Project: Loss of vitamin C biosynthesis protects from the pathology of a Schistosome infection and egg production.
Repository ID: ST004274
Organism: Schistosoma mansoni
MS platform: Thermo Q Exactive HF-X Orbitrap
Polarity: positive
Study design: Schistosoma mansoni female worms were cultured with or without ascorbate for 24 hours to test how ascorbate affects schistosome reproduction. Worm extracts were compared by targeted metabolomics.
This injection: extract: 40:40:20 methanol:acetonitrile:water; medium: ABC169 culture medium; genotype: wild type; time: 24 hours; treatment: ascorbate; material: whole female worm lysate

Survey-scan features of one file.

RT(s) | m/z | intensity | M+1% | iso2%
447 | 80.947 | 1.9e5 | - | -
448 | 90.057 | 2.2e6 | - | -
448 | 90.070 | 1.5e6 | - | -
448 | 90.058 | 1.0e6 | - | -
448 | 118.089 | 7.1e5 | - | -
448 | 90.059 | 6.0e5 | - | -
448 | 118.062 | 5.9e5 | - | -
448 | 316.210 | 4.8e5 | - | -
448 | 247.166 | 3.1e5 | - | -
448 | 782.566 | 2.4e5 | - | -
448 | 113.107 | 1.9e5 | - | -
449 | 111.055 | 4.8e5 | - | -
449 | 268.103 | 3.3e5 | - | -
449 | 118.078 | 2.3e5 | - | -
449 | 115.086 | 1.9e5 | - | -
450 | 90.039 | 9.9e5 | - | -
450 | 199.001 | 5.6e5 | - | -
450 | 118.110 | 5.5e5 | - | -
450 | 130.046 | 5.3e5 | - | -
450 | 125.071 | 3.9e5 | - | -
450 | 130.159 | 3.4e5 | - | -
451 | 126.022 | 1.0e6 | - | -
451 | 719.268 | 4.7e5 | - | -
451 | 116.107 | 2.4e5 | - | -
451 | 401.158 | 2.0e5 | - | -
451 | 159.112 | 1.9e5 | - | -
453 | 132.068 | 9.3e5 | - | -
453 | 132.086 | 8.8e5 | - | -
453 | 132.082 | 6.4e5 | - | -
453 | 147.085 | 4.3e5 | - | -
453 | 345.077 | 2.7e5 | - | -
454 | 106.086 | 2.5e6 | - | -
454 | 132.080 | 2.4e6 | - | -
454 | 132.066 | 9.0e5 | - | -
454 | 147.065 | 6.1e5 | - | -
454 | 564.048 | 4.2e5 | - | -
454 | 446.118 | 3.0e5 | - | -
454 | 586.029 | 2.9e5 | - | -
454 | 596.075 | 2.9e5 | - | -
454 | 359.090 | 2.8e5 | - | -
454 | 186.123 | 2.3e5 | - | -
455 | 147.073 | 2.0e6 | - | -
455 | 191.040 | 1.1e6 | - | -
455 | 686.095 | 8.3e5 | 42 | -
455 | 91.054 | 3.6e5 | - | -
455 | 375.064 | 2.3e5 | - | -
455 | 286.151 | 1.6e5 | - | -
456 | 111.091 | 1.5e6 | - | -
456 | 239.105 | 1.4e6 | - | -
456 | 130.046 | 8.0e5 | - | -
456 | 207.014 | 6.0e5 | - | -
456 | 138.055 | 5.3e5 | - | -
456 | 109.076 | 3.5e5 | - | -
456 | 130.057 | 3.4e5 | - | -
456 | 194.117 | 3.2e5 | - | -
456 | 162.112 | 2.7e5 | - | -
457 | 133.073 | 1.7e6 | - | -
457 | 148.073 | 1.2e6 | - | -
457 | 128.070 | 7.1e5 | - | -
457 | 130.038 | 4.2e5 | - | -
457 | 300.469 | 2.5e5 | - | -
457 | 97.039 | 2.4e5 | - | -
457 | 115.050 | 2.4e5 | - | -
457 | 72.056 | 2.3e5 | - | -
457 | 116.047 | 2.0e5 | - | -
458 | 343.163 | 1.9e6 | 11 | -
458 | 229.118 | 7.7e5 | - | -
458 | 225.416 | 6.9e5 | - | -
458 | 85.028 | 5.7e5 | - | -
458 | 290.134 | 4.3e5 | - | -
458 | 702.069 | 4.2e5 | - | -
458 | 170.061 | 4.2e5 | - | -
458 | 146.608 | 4.0e5 | - | -
458 | 147.547 | 3.5e5 | - | -
458 | 210.053 | 3.0e5 | - | -
458 | 131.678 | 2.9e5 | - | -
458 | 86.035 | 2.9e5 | - | -
458 | 199.180 | 2.1e5 | - | -
458 | 77.843 | 1.6e5 | - | -
459 | 247.128 | 7.2e5 | - | -
459 | 131.047 | 4.6e5 | - | -
459 | 152.031 | 2.1e5 | - | -
460 | 80.049 | 8.1e5 | - | -
460 | 132.089 | 7.3e5 | - | -
460 | 132.069 | 5.1e5 | - | -
460 | 82.065 | 4.1e5 | - | -
460 | 151.047 | 3.8e5 | - | -
460 | 221.084 | 2.0e5 | - | -
460 | 227.981 | 1.9e5 | - | -
460 | 207.997 | 1.7e5 | - | -
462 | 147.110 | 2.1e6 | - | -
462 | 130.053 | 1.5e6 | - | -
462 | 249.155 | 9.4e5 | - | -
462 | 146.081 | 7.3e5 | - | -
462 | 147.066 | 6.9e5 | - | -
462 | 147.090 | 5.5e5 | - | -
462 | 84.059 | 5.5e5 | - | -
462 | 132.087 | 5.4e5 | - | -
462 | 130.063 | 3.1e5 | - | -
462 | 144.065 | 2.5e5 | - | -
463 | 205.999 | 1.7e6 | - | -
463 | 524.096 | 1.6e6 | - | -
463 | 314.112 | 1.3e6 | - | -
463 | 168.047 | 1.3e6 | - | -
463 | 130.078 | 1.1e6 | - | -
463 | 168.038 | 7.7e5 | - | -
463 | 147.083 | 5.4e5 | - | -
463 | 169.040 | 4.1e5 | - | -
463 | 90.058 | 2.2e5 | - | -
464 | 357.061 | 7.2e5 | - | -
464 | 691.132 | 3.4e5 | - | -
464 | 170.057 | 2.9e5 | - | -
465 | 126.022 | 6.6e5 | - | -
465 | 540.070 | 3.8e5 | - | -
465 | 950.931 | 3.1e5 | - | -
465 | 212.007 | 2.2e5 | - | -
466 | 258.144 | 4.6e5 | - | -
466 | 169.042 | 4.3e5 | - | -
466 | 351.109 | 3.7e5 | - | -
466 | 383.098 | 3.4e5 | - | -
466 | 682.141 | 3.2e5 | - | -
466 | 337.075 | 3.1e5 | - | -
466 | 502.115 | 3.0e5 | - | -
466 | 998.188 | 2.6e5 | - | -
466 | 109.076 | 2.1e5 | - | -
466 | 157.097 | 2.0e5 | - | -
467 | 831.150 | 1.4e6 | 32 | 11
467 | 151.017 | 3.1e5 | - | -
467 | 687.099 | 2.2e5 | - | -
467 | 136.075 | 1.4e5 | - | -
467 | 346.160 | 1.2e5 | - | -
467 | 123.080 | 1.1e5 | - | -
468 | 574.093 | 1.5e6 | 19 | -
468 | 87.055 | 1.0e6 | - | -
468 | 87.044 | 5.3e5 | - | -
468 | 475.126 | 4.6e5 | - | -
468 | 332.561 | 4.5e5 | - | -
468 | 322.106 | 4.1e5 | - | -
468 | 198.076 | 2.5e5 | - | -
468 | 323.144 | 2.3e5 | - | -
468 | 257.058 | 2.0e5 | - | -
468 | 213.159 | 1.0e5 | - | -
470 | 515.105 | 1.1e6 | 22 | -
470 | 428.035 | 5.6e5 | - | -
470 | 73.789 | 2.7e5 | - | -
470 | 116.034 | 2.7e5 | - | -
470 | 203.113 | 2.3e5 | - | -
470 | 379.130 | 2.3e5 | - | -
470 | 155.042 | 1.8e5 | - | -
471 | 542.066 | 1.2e6 | 14 | -
471 | 524.056 | 5.6e5 | - | -
471 | 225.416 | 3.3e5 | - | -
471 | 363.135 | 2.4e5 | - | -
471 | 1011.176 | 2.3e5 | - | -
471 | 154.044 | 2.1e5 | - | -
471 | 356.144 | 1.9e5 | - | -
471 | 100.112 | 1.6e5 | - | -
471 | 348.190 | 1.5e5 | - | -
471 | 263.050 | 1.4e5 | - | -
472 | 233.113 | 3.0e5 | - | -
472 | 98.060 | 1.8e5 | - | -
472 | 94.065 | 1.1e5 | - | -
473 | 308.079 | 2.5e5 | - | -
473 | 97.039 | 2.2e5 | - | -
474 | 212.101 | 2.6e5 | - | -
474 | 206.991 | 2.0e5 | - | -
474 | 782.567 | 1.8e5 | 62 | -
474 | 450.181 | 1.5e5 | - | -
474 | 502.372 | 1.3e5 | - | -
475 | 179.048 | 3.9e5 | - | -
475 | 950.819 | 3.8e5 | 115 | -
475 | 268.103 | 2.9e5 | - | -
475 | 261.144 | 2.7e5 | - | -
475 | 124.039 | 1.9e5 | - | -
475 | 741.252 | 1.8e5 | - | -
475 | 263.073 | 1.8e5 | - | -
475 | 308.193 | 1.7e5 | - | -
475 | 472.164 | 1.6e5 | - | -
475 | 423.171 | 1.5e5 | - | -
475 | 192.024 | 1.3e5 | - | -
475 | 173.092 | 1.3e5 | - | -
475 | 618.316 | 1.0e5 | - | -
475 | 138.066 | 8.3e4 | - | -
476 | 131.117 | 1.4e6 | - | -
476 | 227.113 | 1.4e6 | - | -
476 | 276.166 | 1.4e6 | 9 | -
476 | 146.980 | 4.1e5 | - | -
476 | 198.052 | 4.0e5 | - | -
476 | 118.083 | 3.9e5 | - | -
476 | 176.139 | 3.8e5 | - | -
476 | 951.042 | 3.7e5 | - | -
476 | 308.081 | 3.5e5 | - | -
476 | 361.100 | 2.7e5 | - | -
476 | 412.112 | 2.4e5 | - | -
476 | 475.279 | 2.4e5 | - | -
476 | 427.150 | 2.2e5 | - | -
476 | 358.207 | 2.2e5 | - | -
476 | 618.816 | 2.1e5 | - | -
476 | 760.583 | 2.0e5 | - | -
476 | 158.081 | 2.0e5 | - | -
